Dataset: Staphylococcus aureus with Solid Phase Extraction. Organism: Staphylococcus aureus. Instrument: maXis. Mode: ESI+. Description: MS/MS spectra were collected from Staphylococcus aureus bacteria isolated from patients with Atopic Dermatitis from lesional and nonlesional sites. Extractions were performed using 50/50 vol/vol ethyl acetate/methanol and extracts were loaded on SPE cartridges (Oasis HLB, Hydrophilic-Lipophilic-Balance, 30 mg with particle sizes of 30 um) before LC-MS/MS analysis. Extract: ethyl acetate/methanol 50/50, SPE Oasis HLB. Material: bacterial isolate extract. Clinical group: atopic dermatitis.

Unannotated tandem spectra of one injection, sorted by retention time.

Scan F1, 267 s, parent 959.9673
{111.081, 22}
{301.915, 19}
{331.204, 25}
{372.216, 20}
{376.087, 12}
{427.920, 13}
{454.176, 12}
{462.850, 14}
{550.779, 9}
{599.957, 6}
{690.956, 17}
{739.086, 18}
{739.330, 11}
{804.778, 9}
{850.406, 31}
{885.439, 24}
{904.067, 14}
{957.418, 13}
{957.488, 11}
{957.995, 10}
{958.347, 14}
{959.981, 100}

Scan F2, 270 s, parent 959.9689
{184.052, 40}
{185.074, 50}
{205.106, 54}
{211.145, 59}
{245.117, 45}
{258.014, 52}
{315.038, 50}
{410.946, 32}
{447.928, 36}
{451.225, 47}
{475.154, 47}
{502.293, 58}
{510.301, 35}
{527.102, 32}
{579.202, 34}
{591.806, 38}
{605.029, 31}
{826.040, 45}
{910.133, 35}
{915.412, 52}
{957.544, 36}
{957.982, 100}

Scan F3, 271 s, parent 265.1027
{208.066, 8}
{265.100, 100}

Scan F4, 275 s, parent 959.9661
{152.040, 17}
{173.059, 22}
{285.101, 24}
{302.911, 20}
{302.968, 15}
{400.351, 7}
{428.065, 23}
{433.947, 14}
{464.184, 20}
{479.151, 18}
{523.097, 7}
{552.120, 11}
{624.793, 15}
{790.025, 17}
{860.388, 9}
{899.071, 14}
{957.992, 19}
{959.978, 100}

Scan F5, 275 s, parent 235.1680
{101.081, 21}
{179.103, 24}
{235.172, 100}

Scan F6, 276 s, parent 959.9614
{155.070, 24}
{280.957, 12}
{281.098, 23}
{343.946, 23}
{352.188, 22}
{466.837, 13}
{467.921, 13}
{489.903, 21}
{495.162, 19}
{495.301, 35}
{535.398, 15}
{541.852, 12}
{581.942, 15}
{602.948, 12}
{618.961, 21}
{641.208, 18}
{653.216, 11}
{826.008, 17}
{901.966, 29}
{957.309, 14}
{958.002, 21}
{959.967, 100}

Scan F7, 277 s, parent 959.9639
{218.886, 27}
{221.071, 20}
{245.111, 16}
{357.907, 18}
{366.080, 11}
{385.055, 14}
{477.025, 19}
{478.844, 15}
{485.175, 12}
{543.257, 19}
{619.008, 15}
{657.969, 13}
{672.832, 10}
{748.836, 14}
{768.968, 22}
{770.117, 18}
{789.941, 13}
{796.422, 9}
{799.042, 11}
{957.978, 39}
{958.033, 13}
{959.962, 100}

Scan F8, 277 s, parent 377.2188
{129.073, 7}
{301.104, 6}
{335.185, 11}
{343.732, 3}
{361.227, 13}
{377.219, 100}

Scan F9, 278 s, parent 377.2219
{80.950, 17}
{317.084, 9}
{357.656, 5}
{375.196, 13}
{377.223, 100}

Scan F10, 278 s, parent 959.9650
{243.203, 25}
{284.149, 12}
{298.268, 13}
{351.313, 15}
{356.971, 19}
{379.216, 11}
{383.187, 10}
{383.228, 27}
{390.765, 12}
{424.482, 20}
{435.762, 14}
{448.784, 12}
{472.945, 11}
{675.331, 15}
{693.940, 13}
{720.891, 12}
{759.012, 11}
{783.019, 14}
{784.500, 13}
{826.015, 9}
{958.066, 13}
{959.971, 100}

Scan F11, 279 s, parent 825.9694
{155.069, 22}
{182.066, 17}
{227.092, 12}
{232.924, 27}
{255.284, 18}
{312.874, 12}
{319.185, 15}
{337.892, 23}
{339.887, 16}
{469.892, 27}
{471.043, 15}
{481.139, 12}
{507.094, 22}
{562.916, 24}
{688.396, 14}
{693.843, 27}
{693.927, 27}
{711.936, 21}
{748.734, 20}
{822.967, 14}
{824.367, 14}
{825.969, 100}

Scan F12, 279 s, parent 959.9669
{184.106, 18}
{217.105, 18}
{241.204, 17}
{303.011, 16}
{405.310, 14}
{423.369, 12}
{433.066, 13}
{441.372, 15}
{459.376, 11}
{519.168, 16}
{547.960, 14}
{631.335, 10}
{653.887, 8}
{878.393, 11}
{926.317, 12}
{940.956, 8}
{958.014, 12}
{959.967, 100}

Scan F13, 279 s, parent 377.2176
{84.064, 11}
{96.923, 9}
{273.151, 7}
{332.958, 6}
{337.151, 9}
{375.156, 7}
{375.194, 7}
{377.221, 100}

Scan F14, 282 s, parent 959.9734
{155.069, 23}
{270.951, 19}
{271.916, 14}
{286.906, 18}
{296.155, 16}
{298.950, 20}
{344.140, 17}
{389.176, 16}
{415.920, 16}
{429.085, 13}
{456.267, 18}
{475.007, 10}
{493.081, 16}
{506.965, 14}
{680.989, 11}
{697.706, 20}
{712.015, 13}
{771.831, 14}
{880.821, 10}
{944.858, 13}
{957.999, 11}
{959.966, 100}

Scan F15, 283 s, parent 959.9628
{204.867, 17}
{206.034, 11}
{353.218, 15}
{353.919, 26}
{368.980, 24}
{389.182, 16}
{425.197, 17}
{488.901, 10}
{488.958, 16}
{500.987, 13}
{504.995, 13}
{790.003, 14}
{875.358, 7}
{894.272, 16}
{902.044, 6}
{902.985, 8}
{923.036, 9}
{957.882, 8}
{957.961, 12}
{958.007, 10}
{959.961, 100}

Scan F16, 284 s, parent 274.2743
{171.140, 40}
{185.013, 81}
{201.078, 100}
{212.215, 79}

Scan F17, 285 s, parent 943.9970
{195.029, 10}
{203.103, 7}
{236.206, 7}
{242.198, 9}
{315.272, 7}
{362.194, 3}
{423.351, 3}
{441.335, 9}
{507.808, 5}
{537.095, 7}
{599.415, 12}
{605.438, 6}
{673.122, 12}
{735.892, 4}
{762.808, 6}
{902.003, 6}
{911.271, 7}
{943.990, 100}

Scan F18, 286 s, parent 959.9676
{156.079, 20}
{259.947, 12}
{335.901, 14}
{454.037, 8}
{465.008, 21}
{467.172, 12}
{506.054, 11}
{508.934, 10}
{563.968, 11}
{636.667, 14}
{688.846, 12}
{711.982, 6}
{721.057, 9}
{823.247, 13}
{826.971, 6}
{856.232, 11}
{897.069, 17}
{898.985, 4}
{957.966, 12}
{958.019, 7}
{959.974, 100}

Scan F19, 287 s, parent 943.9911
{169.051, 11}
{247.132, 14}
{335.072, 20}
{344.955, 9}
{393.268, 18}
{413.269, 12}
{524.573, 15}
{609.172, 5}
{634.089, 13}
{644.969, 6}
{655.275, 17}
{703.140, 6}
{772.016, 8}
{942.157, 14}
{942.193, 9}
{943.979, 100}

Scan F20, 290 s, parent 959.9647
{244.120, 14}
{266.920, 13}
{314.034, 9}
{341.941, 15}
{397.242, 7}
{452.231, 8}
{474.029, 11}
{508.542, 4}
{508.727, 6}
{529.242, 16}
{561.100, 4}
{606.932, 12}
{642.001, 8}
{668.516, 16}
{758.889, 7}
{864.993, 5}
{867.742, 7}
{904.426, 10}
{940.034, 15}
{957.994, 10}
{959.970, 100}

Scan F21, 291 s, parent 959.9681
{174.125, 17}
{177.055, 20}
{203.148, 16}
{213.119, 7}
{236.921, 10}
{242.912, 9}
{273.093, 11}
{273.117, 11}
{373.076, 14}
{412.904, 6}
{565.836, 10}
{687.037, 5}
{907.358, 7}
{957.922, 10}
{957.987, 19}
{959.958, 100}

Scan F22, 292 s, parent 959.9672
{155.072, 10}
{190.997, 15}
{210.876, 8}
{311.389, 4}
{331.134, 9}
{346.971, 10}
{384.789, 8}
{490.832, 8}
{518.354, 7}
{664.891, 9}
{732.887, 8}
{789.989, 7}
{845.130, 8}
{880.998, 13}
{902.019, 3}
{957.956, 7}
{958.003, 23}
{959.968, 100}

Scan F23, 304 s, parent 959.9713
{184.911, 20}
{245.142, 8}
{343.126, 9}
{432.679, 10}
{504.835, 7}
{515.148, 8}
{557.220, 8}
{565.958, 10}
{608.956, 10}
{614.063, 8}
{677.969, 12}
{681.078, 6}
{749.827, 6}
{762.996, 8}
{802.989, 12}
{805.376, 7}
{858.581, 6}
{938.520, 6}
{957.517, 6}
{957.964, 13}
{958.005, 11}
{959.970, 100}

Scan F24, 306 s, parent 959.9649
{183.055, 5}
{229.916, 12}
{378.217, 10}
{428.899, 6}
{429.211, 8}
{532.252, 18}
{545.152, 8}
{564.935, 8}
{581.857, 12}
{713.975, 8}
{765.873, 8}
{815.148, 11}
{851.813, 7}
{857.007, 8}
{899.623, 7}
{903.025, 10}
{956.006, 3}
{957.570, 7}
{957.794, 6}
{957.866, 6}
{957.991, 4}
{959.972, 100}

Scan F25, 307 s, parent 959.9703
{99.045, 72}
{192.995, 99}
{244.059, 57}
{273.108, 30}
{309.915, 72}
{319.918, 78}
{340.285, 51}
{449.813, 45}
{504.303, 81}
{506.660, 62}
{509.238, 41}
{770.207, 29}
{782.860, 84}
{858.071, 100}
{862.067, 51}
{864.912, 49}
{879.929, 41}
{888.052, 35}
{897.147, 22}
{921.978, 23}
{958.018, 52}

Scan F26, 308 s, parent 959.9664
{205.098, 16}
{387.862, 9}
{569.014, 15}
{603.148, 10}
{668.576, 10}
{705.418, 18}
{782.986, 17}
{915.905, 10}
{957.976, 6}
{958.031, 17}
{959.972, 100}

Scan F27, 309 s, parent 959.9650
{141.052, 16}
{259.122, 13}
{343.920, 7}
{362.905, 8}
{377.054, 10}
{442.898, 7}
{458.967, 13}
{478.924, 10}
{494.769, 9}
{514.845, 5}
{806.011, 9}
{825.975, 4}
{882.091, 7}
{956.634, 6}
{957.983, 8}
{959.961, 100}

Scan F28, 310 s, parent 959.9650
{155.067, 65}
{212.039, 51}
{214.943, 50}
{233.086, 88}
{250.067, 31}
{320.851, 54}
{411.936, 100}
{501.934, 35}
{525.192, 16}
{559.044, 50}
{580.235, 68}
{685.277, 56}
{697.066, 53}
{710.640, 26}
{903.026, 32}
{919.028, 25}
{957.933, 56}
{957.989, 81}

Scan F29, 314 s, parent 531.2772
{91.057, 24}
{104.061, 21}
{117.052, 23}
{118.073, 8}
{119.084, 100}
{120.092, 44}
{133.066, 18}
{263.123, 25}
{264.142, 22}
{278.203, 8}
{287.040, 20}
{307.115, 19}
{367.196, 30}
{382.123, 23}
{397.198, 8}
{455.231, 15}
{503.091, 16}
{531.270, 32}

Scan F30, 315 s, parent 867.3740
{247.075, 3}
{453.165, 100}
{454.170, 20}
{455.172, 12}

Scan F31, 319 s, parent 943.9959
{274.056, 10}
{279.187, 3}
{286.032, 6}
{337.214, 11}
{340.955, 14}
{358.086, 8}
{470.749, 14}
{520.620, 9}
{633.203, 8}
{645.816, 9}
{654.832, 8}
{697.005, 6}
{709.837, 7}
{716.949, 11}
{774.937, 8}
{795.066, 12}
{832.913, 5}
{859.196, 3}
{898.080, 6}
{905.598, 7}
{943.983, 100}

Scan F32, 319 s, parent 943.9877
{289.139, 7}
{357.121, 10}
{652.876, 11}
{701.013, 9}
{737.048, 4}
{772.757, 3}
{801.622, 10}
{808.171, 5}
{884.330, 9}
{943.999, 100}

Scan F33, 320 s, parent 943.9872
{252.116, 8}
{276.888, 14}
{341.191, 9}
{341.236, 9}
{437.192, 15}
{487.418, 8}
{565.217, 18}
{724.718, 5}
{786.042, 8}
{815.281, 9}
{848.941, 9}
{885.055, 7}
{943.991, 100}

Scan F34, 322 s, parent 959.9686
{147.001, 8}
{162.994, 12}
{248.997, 12}
{264.960, 18}
{268.170, 13}
{319.925, 12}
{407.103, 11}
{408.992, 12}
{436.928, 13}
{444.791, 10}
{495.049, 10}
{531.100, 10}
{575.768, 14}
{601.035, 10}
{626.001, 9}
{695.315, 11}
{700.252, 12}
{789.033, 10}
{830.994, 16}
{940.118, 9}
{957.988, 12}
{959.960, 100}

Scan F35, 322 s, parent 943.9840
{229.116, 12}
{412.152, 10}
{425.187, 11}
{452.160, 14}
{460.235, 7}
{484.922, 7}
{580.991, 13}
{738.748, 11}
{756.941, 5}
{792.673, 12}
{803.079, 10}
{886.920, 7}
{900.708, 10}
{943.981, 100}

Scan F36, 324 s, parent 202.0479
{101.950, 19}
{107.085, 20}
{159.967, 14}
{178.977, 16}
{185.153, 15}
{202.048, 100}

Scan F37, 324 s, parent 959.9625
{157.092, 15}
{205.057, 18}
{323.145, 15}
{355.919, 38}
{372.840, 14}
{379.833, 11}
{422.771, 14}
{545.068, 18}
{565.956, 11}
{571.987, 12}
{620.996, 21}
{655.190, 16}
{683.403, 11}
{708.124, 14}
{713.035, 27}
{729.757, 9}
{815.268, 25}
{825.979, 18}
{876.777, 10}
{882.008, 17}
{900.162, 7}
{959.967, 100}

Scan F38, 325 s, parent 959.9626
{97.988, 15}
{245.104, 17}
{253.222, 20}
{308.977, 14}
{339.017, 27}
{366.907, 13}
{410.967, 21}
{466.718, 21}
{562.837, 9}
{577.007, 17}
{605.267, 17}
{740.951, 14}
{838.220, 14}
{845.032, 13}
{865.092, 12}
{868.763, 9}
{880.671, 16}
{885.870, 12}
{939.481, 25}
{939.925, 14}
{957.982, 13}
{959.966, 100}

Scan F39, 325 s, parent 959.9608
{194.869, 9}
{238.949, 9}
{247.936, 15}
{262.923, 6}
{493.173, 6}
{512.690, 6}
{559.951, 8}
{575.020, 8}
{614.109, 8}
{661.555, 12}
{693.932, 9}
{703.362, 8}
{766.286, 11}
{825.923, 7}
{899.857, 11}
{912.871, 4}
{947.879, 5}
{957.997, 9}
{958.051, 18}
{959.967, 100}

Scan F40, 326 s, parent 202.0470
{115.982, 5}
{132.097, 17}
{156.983, 13}
{202.047, 100}

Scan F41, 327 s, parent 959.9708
{300.994, 14}
{320.965, 12}
{327.911, 16}
{342.926, 9}
{399.940, 11}
{469.904, 20}
{579.935, 15}
{580.142, 8}
{589.803, 16}
{698.866, 18}
{836.967, 16}
{910.681, 13}
{934.052, 5}
{941.979, 12}
{957.446, 9}
{957.935, 8}
{958.028, 15}
{959.985, 100}

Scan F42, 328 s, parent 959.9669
{246.892, 8}
{322.827, 9}
{430.222, 11}
{636.840, 10}
{652.825, 8}
{657.154, 8}
{815.162, 5}
{825.980, 5}
{863.922, 8}
{872.966, 5}
{891.976, 9}
{916.990, 4}
{919.994, 9}
{934.083, 8}
{957.992, 5}
{959.971, 100}

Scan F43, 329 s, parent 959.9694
{243.946, 13}
{275.181, 3}
{364.998, 10}
{390.808, 6}
{424.456, 3}
{435.854, 9}
{448.893, 7}
{543.645, 7}
{570.702, 6}
{592.230, 12}
{599.938, 15}
{602.758, 11}
{615.233, 8}
{825.969, 3}
{941.460, 7}
{950.822, 14}
{957.168, 15}
{957.654, 10}
{957.964, 6}
{958.043, 7}
{959.971, 100}

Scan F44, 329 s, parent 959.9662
{187.882, 19}
{189.977, 19}
{213.112, 9}
{222.971, 11}
{276.147, 10}
{331.237, 10}
{441.098, 8}
{447.912, 19}
{450.942, 23}
{578.990, 10}
{615.210, 6}
{621.684, 10}
{629.127, 9}
{679.041, 14}
{766.075, 8}
{874.564, 16}
{901.870, 10}
{923.053, 9}
{957.993, 28}
{959.960, 100}

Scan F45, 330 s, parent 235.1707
{99.992, 15}
{111.046, 15}
{179.105, 13}
{229.986, 19}
{235.168, 100}

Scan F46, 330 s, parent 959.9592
{173.084, 14}
{216.225, 4}
{220.995, 6}
{293.134, 8}
{351.126, 6}
{513.276, 5}
{549.258, 4}
{596.242, 3}
{805.963, 8}
{854.059, 9}
{873.108, 5}
{875.885, 4}
{895.100, 12}
{912.134, 3}
{957.863, 12}
{959.964, 100}

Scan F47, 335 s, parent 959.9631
{205.055, 17}
{299.898, 20}
{301.148, 24}
{346.133, 34}
{407.205, 24}
{545.108, 25}
{559.279, 17}
{703.590, 14}
{737.604, 17}
{761.184, 10}
{897.100, 13}
{919.348, 10}
{951.722, 13}
{957.991, 17}
{959.956, 100}

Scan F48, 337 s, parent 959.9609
{226.983, 10}
{293.031, 15}
{365.212, 10}
{375.093, 9}
{399.798, 17}
{411.003, 17}
{470.787, 18}
{510.259, 5}
{844.838, 5}
{885.865, 12}
{887.332, 12}
{956.629, 15}
{959.969, 100}

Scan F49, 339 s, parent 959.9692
{131.968, 13}
{177.020, 6}
{249.907, 7}
{270.104, 9}
{331.035, 13}
{403.241, 14}
{421.867, 10}
{561.000, 21}
{617.149, 19}
{710.433, 5}
{713.935, 15}
{742.552, 6}
{867.026, 12}
{885.823, 20}
{957.533, 15}
{957.959, 16}
{958.023, 35}
{959.963, 100}

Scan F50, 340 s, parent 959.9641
{171.786, 9}
{235.054, 22}
{317.998, 11}
{429.037, 15}
{489.162, 15}
{588.216, 16}
{629.306, 17}
{656.661, 12}
{660.841, 21}
{665.011, 19}
{672.986, 12}
{719.007, 19}
{808.068, 12}
{815.107, 7}
{846.034, 11}
{878.052, 15}
{879.987, 9}
{895.995, 19}
{899.240, 21}
{939.960, 20}
{958.002, 14}
{959.963, 100}

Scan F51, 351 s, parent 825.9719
{245.906, 25}
{247.893, 17}
{259.912, 23}
{265.897, 10}
{266.884, 8}
{281.971, 10}
{300.743, 5}
{342.918, 14}
{367.079, 12}
{427.896, 8}
{468.881, 6}
{534.182, 14}
{583.953, 17}
{593.918, 9}
{684.012, 22}
{687.632, 16}
{693.971, 15}
{731.255, 10}
{822.012, 13}
{823.391, 12}
{825.977, 100}

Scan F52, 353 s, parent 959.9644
{248.916, 13}
{334.997, 14}
{370.874, 14}
{478.859, 9}
{579.265, 13}
{640.813, 9}
{780.878, 5}
{825.985, 10}
{849.049, 12}
{897.328, 5}
{905.019, 8}
{956.744, 8}
{957.605, 7}
{959.973, 100}

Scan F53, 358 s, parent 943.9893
{355.928, 50}
{396.078, 76}
{448.779, 64}
{482.879, 56}
{485.065, 66}
{554.801, 72}
{554.839, 52}
{657.970, 54}
{669.043, 100}
{754.981, 58}
{883.328, 64}
{896.319, 48}
{910.259, 56}
{940.145, 36}

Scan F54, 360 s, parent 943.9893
{208.059, 11}
{327.133, 4}
{527.097, 18}
{634.070, 13}
{649.403, 5}
{730.844, 21}
{774.910, 4}
{838.200, 8}
{862.249, 7}
{884.024, 10}
{904.999, 11}
{943.984, 100}

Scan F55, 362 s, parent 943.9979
{444.220, 50}
{484.233, 53}
{589.911, 20}
{623.823, 53}
{741.128, 48}
{795.385, 100}
{826.993, 33}
{844.750, 38}
{863.977, 64}
{864.792, 28}
{882.329, 31}

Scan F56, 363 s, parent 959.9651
{380.854, 8}
{459.024, 9}
{634.095, 6}
{713.954, 13}
{776.869, 10}
{827.948, 6}
{849.836, 5}
{874.276, 5}
{903.052, 6}
{957.967, 9}
{959.964, 100}

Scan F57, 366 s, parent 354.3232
{95.014, 16}
{101.026, 19}
{115.055, 24}
{118.029, 13}
{211.104, 17}
{230.142, 15}
{231.151, 23}
{299.081, 15}
{314.297, 11}
{317.209, 18}
{331.299, 100}
{331.349, 5}
{332.309, 20}
{335.216, 19}
{349.320, 30}

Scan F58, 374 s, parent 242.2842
{171.066, 13}
{242.283, 100}

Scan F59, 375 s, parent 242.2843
{241.182, 8}
{242.243, 11}
{242.281, 100}
{242.615, 2}

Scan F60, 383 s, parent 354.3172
{109.102, 15}
{167.109, 11}
{222.052, 18}
{230.138, 17}
{234.083, 6}
{298.182, 10}
{331.304, 100}
{332.287, 4}
{332.320, 13}
{333.302, 13}
{349.281, 12}
{349.321, 10}
{354.315, 82}

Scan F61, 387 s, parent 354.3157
{99.064, 16}
{199.994, 10}
{251.088, 11}
{265.257, 13}
{295.186, 13}
{313.293, 18}
{315.203, 9}
{319.111, 11}
{329.911, 15}
{331.044, 10}
{331.303, 100}
{332.297, 41}
{336.354, 6}
{349.305, 6}
{354.316, 69}

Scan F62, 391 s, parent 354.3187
{205.155, 14}
{223.065, 23}
{250.267, 15}
{313.291, 16}
{331.300, 100}
{332.311, 19}
{350.300, 18}
{354.321, 66}

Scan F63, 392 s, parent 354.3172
{81.068, 36}
{86.040, 30}
{101.046, 29}
{131.087, 20}
{139.149, 21}
{147.082, 34}
{270.032, 17}
{282.110, 30}
{295.277, 27}
{310.970, 31}
{313.290, 27}
{314.309, 8}
{331.268, 31}
{331.300, 100}
{332.219, 19}
{332.300, 25}
{333.271, 24}
{349.184, 37}
